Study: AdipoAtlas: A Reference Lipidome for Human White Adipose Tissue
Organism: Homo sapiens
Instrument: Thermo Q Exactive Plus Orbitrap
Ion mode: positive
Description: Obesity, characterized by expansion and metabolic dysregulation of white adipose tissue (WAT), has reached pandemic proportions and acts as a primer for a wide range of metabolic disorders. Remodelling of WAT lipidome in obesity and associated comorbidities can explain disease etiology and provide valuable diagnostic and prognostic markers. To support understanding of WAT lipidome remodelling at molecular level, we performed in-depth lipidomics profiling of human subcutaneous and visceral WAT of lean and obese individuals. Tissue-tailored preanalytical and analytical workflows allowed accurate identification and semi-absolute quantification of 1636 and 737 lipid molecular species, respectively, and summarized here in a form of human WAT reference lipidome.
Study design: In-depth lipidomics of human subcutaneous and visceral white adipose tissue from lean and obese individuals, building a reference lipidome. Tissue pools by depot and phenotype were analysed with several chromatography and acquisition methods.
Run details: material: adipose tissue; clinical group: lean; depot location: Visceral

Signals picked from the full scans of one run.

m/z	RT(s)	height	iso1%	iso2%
529.414	53	1.9e6	-	-
628.499	53	1.9e6	36	-
615.487	53	1.9e6	-	-
714.536	53	1.4e6	-	-
656.531	53	1.0e6	-	-
539.403	53	9.2e5	-	-
412.218	53	8.0e5	-	-
740.552	53	7.8e5	-	-
684.562	53	7.7e5	-	-
208.057	53	6.2e5	-	-
275.146	53	4.6e5	-	-
747.450	53	4.5e5	-	-
342.080	53	4.4e5	-	-
575.432	53	4.3e5	-	-
299.258	53	1.3e6	-	-
561.416	53	5.9e5	96	-
217.155	53	3.6e5	-	-
386.238	54	2.7e6	16	22
620.437	54	8.7e5	-	-
771.529	54	6.7e5	-	-
301.126	54	6.0e5	-	-
270.218	54	5.6e5	-	-
203.139	54	3.8e5	-	-
326.085	54	2.7e6	18	36
682.547	54	1.1e6	33	-
456.244	54	1.1e6	-	-
438.808	54	7.6e5	-	-
728.588	54	5.6e5	-	-
850.111	54	5.2e5	-	-
663.429	54	5.1e5	-	-
281.248	54	4.4e5	-	-
785.581	54	3.8e5	-	-
758.489	54	3.7e5	-	-
293.091	55	2.1e6	-	-
314.217	55	2.0e6	16	-
195.119	55	1.5e6	-	-
377.178	55	1.1e6	-	-
842.583	55	6.6e5	-	-
181.107	55	5.3e5	-	-
417.307	55	4.8e5	-	-
583.429	55	4.6e5	-	-
171.102	55	3.8e5	-	-
316.321	55	3.7e5	-	-
738.430	55	1.3e6	44	-
254.090	55	1.1e6	-	-
225.133	55	1.1e6	-	-
727.575	55	4.0e5	-	-
452.823	55	3.4e5	-	-
815.555	56	8.4e5	-	-
239.155	56	6.4e5	-	-
355.196	56	6.0e5	-	-
331.259	56	5.3e5	-	-
673.529	56	4.7e5	-	-
612.432	56	4.2e5	-	-
701.560	56	3.7e5	-	-
426.233	56	3.5e5	-	-
849.609	56	2.6e5	-	-
239.142	56	7.4e5	-	-
233.150	56	5.2e5	-	-
358.207	56	5.0e5	-	-
322.186	56	4.2e5	-	-
597.445	56	3.4e5	-	-
350.206	56	3.0e5	-	-
474.255	57	3.6e5	-	-
204.994	57	3.3e5	-	-
426.768	57	3.2e5	-	-
760.505	57	3.2e5	-	-
398.374	57	2.7e5	-	-
672.526	57	1.3e6	-	-
758.562	57	1.2e6	56	-
679.482	57	1.1e6	-	-
700.557	57	8.1e5	-	-
784.578	57	6.7e5	-	-
886.610	57	6.6e5	-	-
707.455	57	5.8e5	-	-
324.173	57	5.2e5	-	-
461.333	57	5.0e5	-	-
329.243	57	4.8e5	-	-
273.131	57	4.7e5	-	-
857.607	57	4.7e5	-	-
647.453	57	4.6e5	-	-
166.094	57	4.3e5	-	-
463.398	57	3.8e5	-	-
871.622	57	3.8e5	-	-
444.280	58	2.7e6	20	-
277.105	58	2.3e6	15	-
268.175	58	1.9e6	-	-
814.552	58	1.8e6	-	-
438.306	58	1.7e6	-	-
858.578	58	1.6e6	54	-
389.276	58	1.4e6	24	-
430.265	58	1.4e6	22	-
500.270	58	1.2e6	-	-
297.242	58	1.2e6	-	-
279.232	58	1.1e6	22	-
544.297	58	9.9e5	-	-
345.152	58	8.6e5	-	-
153.066	58	8.5e5	-	-
726.572	58	8.0e5	-	-
200.034	58	7.6e5	-	-
